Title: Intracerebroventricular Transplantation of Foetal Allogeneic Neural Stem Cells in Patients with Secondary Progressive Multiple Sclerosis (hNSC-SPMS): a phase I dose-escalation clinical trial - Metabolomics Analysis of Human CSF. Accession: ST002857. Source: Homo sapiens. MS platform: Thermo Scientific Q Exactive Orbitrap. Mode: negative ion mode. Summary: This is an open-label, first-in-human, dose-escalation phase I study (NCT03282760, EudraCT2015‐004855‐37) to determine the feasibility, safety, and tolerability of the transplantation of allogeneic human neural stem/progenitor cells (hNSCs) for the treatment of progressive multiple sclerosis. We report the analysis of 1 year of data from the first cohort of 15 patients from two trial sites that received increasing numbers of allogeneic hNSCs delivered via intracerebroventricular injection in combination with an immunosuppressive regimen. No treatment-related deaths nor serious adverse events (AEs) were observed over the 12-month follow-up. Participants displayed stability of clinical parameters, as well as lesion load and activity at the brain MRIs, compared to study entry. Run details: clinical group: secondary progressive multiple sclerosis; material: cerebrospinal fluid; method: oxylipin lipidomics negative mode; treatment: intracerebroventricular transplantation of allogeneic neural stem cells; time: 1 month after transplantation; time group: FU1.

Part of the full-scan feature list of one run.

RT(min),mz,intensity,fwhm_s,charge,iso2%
2.18,167.0706,2.0e4,47,-,-
2.19,121.0283,1.2e5,178,-,-
2.19,355.9875,8.3e4,7,-,-
2.19,281.9686,6.5e4,7,-,-
2.19,175.9588,3.3e4,127,-,-
2.19,307.9684,3.3e4,7,-,-
2.19,155.0705,3.0e4,60,-,-
2.19,272.9738,2.1e4,4,-,-
2.20,213.1130,4.7e4,41,-,-
2.20,269.1397,2.3e4,24,-,-
2.21,422.0710,4.0e4,2,-,-
2.21,539.2503,4.0e4,5,-,-
2.21,185.0997,3.0e4,3,-,-
2.21,327.9754,2.2e4,3,-,-
2.22,257.1033,4.7e4,21,-,-
2.22,116.9198,4.6e4,84,-,-
2.22,348.0337,3.2e4,2,-,-
2.22,168.9886,2.5e4,14,-,-
2.23,138.0186,7.4e4,4,-,-
2.24,214.1446,3.9e4,4,-,-
2.24,125.0960,2.8e4,16,-,-
2.24,122.0346,2.2e4,10,-,-
2.25,118.9256,7.0e4,7,-,-
2.25,537.2346,3.5e4,1,-,-
2.25,299.1502,2.9e4,27,-,-
2.25,188.1002,2.4e4,15,-,-
2.25,283.1190,2.2e4,23,-,-
2.25,287.1507,2.1e4,35,-,-
2.25,222.6775,7.5e4,1,-,-
2.25,459.9991,5.4e4,2,-,-
2.25,297.9565,3.5e4,2,-,-
2.25,367.9009,3.4e4,3,-,-
2.25,298.9542,3.3e4,3,-,-
2.25,330.9261,3.1e4,2,-,-
2.25,573.1094,3.0e4,88,-,-
2.25,137.0234,2.9e4,141,-,-
2.25,344.9607,2.6e4,2,-,-
2.25,744.1409,2.6e4,65,1,-
2.25,411.9497,2.3e4,2,-,-
2.26,277.0158,2.1e5,3,-,-
2.26,242.0378,1.9e5,2,-,-
2.26,535.9970,1.9e5,2,1,24
2.26,329.9273,1.8e5,3,-,-
2.26,226.0065,1.7e5,3,-,-
2.26,339.9560,1.7e5,3,1,-
2.26,223.3763,1.6e5,2,-,-
2.26,243.0357,1.4e5,2,-,-
2.26,287.0447,1.4e5,3,-,-
2.26,227.0042,1.2e5,3,-,-
2.26,279.0128,1.1e5,3,-,-
2.26,343.9620,8.8e4,3,-,-
2.26,222.6833,8.7e4,3,-,-
2.26,485.9778,8.6e4,3,1,-
2.26,291.0161,8.2e4,2,-,-
2.26,311.0029,7.9e4,2,-,-
2.26,331.9244,7.1e4,3,-,-
2.26,296.9590,6.4e4,3,-,-
2.26,309.0141,6.2e4,2,-,-
2.26,507.9593,4.1e4,2,-,-
2.26,331.0090,4.0e4,2,-,-
2.26,331.0711,4.0e4,2,-,-
2.26,285.0035,3.9e4,3,-,-
2.26,171.0193,3.8e4,148,-,-
2.26,324.9918,3.5e4,2,-,-
2.26,239.0902,3.2e4,16,-,-
2.26,584.1389,3.1e4,61,-,-
2.26,278.0150,3.0e4,3,-,-
2.26,342.9645,2.9e4,2,-,-
2.26,333.9334,2.8e4,2,-,-
2.26,283.0863,2.7e4,2,-,-
2.26,390.0768,2.7e4,140,-,-
2.26,316.0751,2.5e4,91,-,-
2.26,269.1510,2.3e4,71,-,-
2.26,104.9526,2.2e4,58,-,-
2.26,156.9585,2.2e4,12,-,-
2.26,447.0827,2.1e4,92,-,-
2.26,117.0593,2.1e4,1,-,-
2.26,149.0598,2.1e4,28,-,-
2.26,364.9462,2.1e4,2,-,-
2.26,181.0864,2.0e4,5,-,-
2.26,174.0013,2.0e4,14,-,-
2.26,171.1019,2.1e5,26,-,-
2.26,209.0789,5.4e4,12,-,-
2.26,340.9649,5.4e4,3,-,-
2.26,365.9040,5.0e4,3,-,-
2.26,658.1585,3.8e4,95,1,-
2.26,271.2281,3.5e4,79,-,-
2.26,335.9609,2.8e4,8,-,-
2.26,263.0087,2.4e4,48,-,-
2.26,179.9356,2.3e4,64,-,-
2.26,389.9388,2.2e4,2,-,-
2.27,187.0970,2.4e5,15,-,-
2.27,235.9444,7.3e4,68,-,-
2.27,551.1483,4.1e4,84,-,-
2.27,153.0912,3.5e4,16,-,-
2.27,333.9633,2.7e4,42,-,-
2.27,210.9500,2.5e4,75,-,-
2.27,329.1610,2.1e4,28,-,-
2.27,315.0586,2.1e4,26,-,-
2.28,189.9563,2.2e4,64,-,-
2.28,407.2076,2.1e4,2,-,-
2.28,207.9308,4.6e4,64,-,-
2.29,154.9952,2.4e4,92,-,-
2.30,213.0222,1.6e5,3,-,-
2.30,218.9821,2.3e5,144,-,-
2.30,226.9971,3.3e4,65,-,-
2.31,145.0496,6.0e4,86,-,-
2.31,283.1555,2.6e4,19,-,-
2.31,178.9483,2.5e4,88,-,-
2.31,230.9557,2.0e4,62,-,-
2.32,297.0752,3.0e5,3,1,40
2.32,150.9877,8.0e4,3,-,-
2.32,364.0217,7.6e4,3,-,-
2.32,361.0236,5.8e4,3,-,-
2.32,351.1305,5.4e4,3,-,-
2.32,341.0648,5.1e4,3,-,-
2.32,363.0239,4.6e4,3,-,-
2.32,323.0544,4.4e4,3,-,-
2.32,576.1162,3.9e4,2,-,-
2.32,329.0736,3.7e4,3,-,-
2.32,385.9636,3.6e4,4,-,-
2.32,260.6569,3.4e4,3,-,-
2.32,243.0879,3.4e4,4,-,-
2.32,387.9605,3.0e4,3,-,-
2.32,487.1829,2.9e4,2,-,-
2.32,351.0685,2.7e4,2,-,-
2.32,365.0195,2.5e4,2,-,-
2.32,404.0415,2.5e4,2,-,-
2.32,528.0194,2.3e4,2,-,-
2.32,432.0092,2.2e4,3,-,-
2.32,480.0589,2.2e4,3,-,-
2.32,341.1606,2.2e4,20,-,-
2.32,377.0676,2.0e4,2,-,-
2.32,135.0287,2.0e4,42,-,-
2.33,360.1027,2.2e5,2,1,-
2.33,301.0060,1.6e5,4,-,-
2.33,406.0211,8.8e4,3,1,-
2.33,506.0370,8.4e4,3,1,-
2.33,259.0829,5.6e4,5,-,-
2.33,303.1454,4.2e4,4,-,-
2.33,302.0054,3.3e4,4,-,-
2.33,395.9920,3.1e4,3,-,-
2.33,300.0256,8.0e4,3,-,-
2.33,301.0234,6.5e4,3,-,-
2.33,117.0180,3.7e4,151,-,-
2.33,305.0886,3.4e4,4,-,-
2.33,303.0030,2.7e4,2,-,-
2.33,315.0843,2.7e4,3,-,-
2.33,282.9949,2.5e4,3,-,-
2.33,216.9663,2.2e4,87,-,-
2.33,172.1052,2.2e4,23,-,-
2.34,145.0860,6.8e4,58,-,-
2.34,353.0139,2.8e4,3,-,-
2.35,168.1022,3.9e4,141,-,-
2.35,118.9256,6.0e4,3,-,-
2.35,183.1020,3.6e4,49,-,-
2.35,405.1921,2.9e4,2,-,-
2.35,200.9487,2.1e4,63,-,-
2.35,104.9267,2.0e4,9,-,-
2.36,257.1396,5.7e4,18,-,-
2.37,335.9167,2.1e4,64,-,-
2.38,245.1396,3.4e4,13,-,-
2.38,125.8720,2.4e4,8,-,-
2.38,290.9407,2.2e4,35,-,-
2.39,235.9260,7.9e4,70,-,-
2.39,227.1287,4.8e4,43,-,-
2.39,433.2082,2.0e4,5,-,-
2.39,500.0905,3.0e4,89,-,-
2.39,428.0929,2.8e4,4,-,-
2.39,465.2130,2.5e4,3,-,-
2.40,411.1582,1.9e5,4,1,34
2.41,185.1177,1.2e5,78,-,-
2.41,645.1310,2.9e4,91,-,-
2.41,286.9699,2.7e4,94,-,-
2.41,236.9121,2.3e4,46,-,-
2.41,313.1661,2.0e4,34,-,-
2.41,113.0596,2.0e4,73,-,-
2.42,535.9969,3.0e5,2,1,22
2.42,226.0065,1.9e5,2,-,-
2.42,242.0378,1.6e5,2,-,-
2.42,291.0161,1.4e5,2,-,-
2.42,243.0357,1.2e5,2,-,-
2.42,343.9620,1.1e5,2,-,-
2.42,277.0158,1.1e5,3,-,-
2.42,357.0078,9.1e4,3,-,-
2.42,222.6799,9.0e4,2,-,-
2.42,223.3742,8.0e4,2,-,-
2.42,499.0902,7.8e4,89,-,-
2.42,118.9256,6.8e4,5,-,-
2.42,287.0447,6.6e4,3,-,-
2.42,279.0128,5.5e4,2,-,-
2.42,309.0141,4.8e4,3,-,-
2.42,383.9825,4.1e4,2,-,-
2.42,283.0862,3.9e4,2,-,-
2.42,342.9646,3.8e4,2,-,-
2.42,331.0710,2.8e4,2,-,-
2.42,372.0660,2.0e4,63,-,-
2.42,756.0739,2.0e4,2,-,-
2.42,244.9981,2.0e4,4,-,-
2.43,227.0042,1.4e5,3,-,-
